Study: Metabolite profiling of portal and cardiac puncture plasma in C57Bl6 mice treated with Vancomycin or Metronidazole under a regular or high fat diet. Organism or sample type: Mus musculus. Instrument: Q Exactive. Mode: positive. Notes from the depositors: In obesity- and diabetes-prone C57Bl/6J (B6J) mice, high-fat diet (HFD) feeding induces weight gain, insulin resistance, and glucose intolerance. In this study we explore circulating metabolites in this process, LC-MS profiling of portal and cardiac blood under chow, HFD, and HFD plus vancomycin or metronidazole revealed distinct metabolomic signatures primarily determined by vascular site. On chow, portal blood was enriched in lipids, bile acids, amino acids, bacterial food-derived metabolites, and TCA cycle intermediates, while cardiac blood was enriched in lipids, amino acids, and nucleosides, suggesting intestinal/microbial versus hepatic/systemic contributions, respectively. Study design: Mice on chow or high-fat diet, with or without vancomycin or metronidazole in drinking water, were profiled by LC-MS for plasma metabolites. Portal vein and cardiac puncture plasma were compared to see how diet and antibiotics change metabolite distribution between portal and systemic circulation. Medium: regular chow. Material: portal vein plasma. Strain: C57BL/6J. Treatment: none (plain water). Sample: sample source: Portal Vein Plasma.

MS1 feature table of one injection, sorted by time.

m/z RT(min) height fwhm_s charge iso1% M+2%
443.295 7.30 2.6e5 3 1 25 -
726.052 7.30 1.7e5 3 - - -
114.091 7.31 9.0e5 3 1 7 -
78.173 7.31 6.1e5 3 - - -
130.108 7.31 2.8e5 7 - - -
78.284 7.31 2.5e5 3 - - -
236.163 7.31 2.2e5 4 1 18 -
240.179 7.32 1.9e5 21 - - -
357.233 7.33 2.0e5 4 2 45 -
81.017 7.33 2.8e5 5 - - -
719.564 7.33 2.5e5 3 - - -
104.106 7.33 2.4e5 7 - - -
165.113 7.33 1.8e5 17 - - -
90.976 7.33 1.5e6 2 - - -
399.243 7.33 9.9e5 4 2 39 -
689.553 7.33 9.0e5 3 1 42 11
780.452 7.34 2.2e5 4 1 47 10
158.963 7.35 2.4e6 1 - - -
146.092 7.35 5.4e5 3 1 5 -
132.002 7.36 6.0e5 1 - - -
401.721 7.36 2.4e5 2 2 40 -
725.550 7.37 2.8e6 2 1 46 -
102.127 7.37 1.8e6 3 1 7 -
723.534 7.37 9.4e5 2 1 54 -
711.535 7.37 6.0e5 2 1 40 8
793.537 7.37 4.8e5 5 1 44 14
675.537 7.37 1.7e5 3 1 49 20
791.521 7.37 1.6e5 3 1 53 -
209.084 7.37 5.2e5 3 1 8 -
697.518 7.38 3.3e5 3 1 35 -
226.980 7.39 1.7e5 2 - - -
304.057 7.39 2.1e5 5 - - -
216.921 7.40 1.6e5 4 - - -
704.861 7.40 4.5e5 6 - - -
669.366 7.40 4.1e5 5 2 63 -
101.003 7.40 2.9e5 6 - - -
85.648 7.40 2.4e5 6 - - -
70.539 7.40 2.0e5 6 - - -
78.092 7.40 1.9e5 5 - - -
736.851 7.41 2.1e6 6 1 15 -
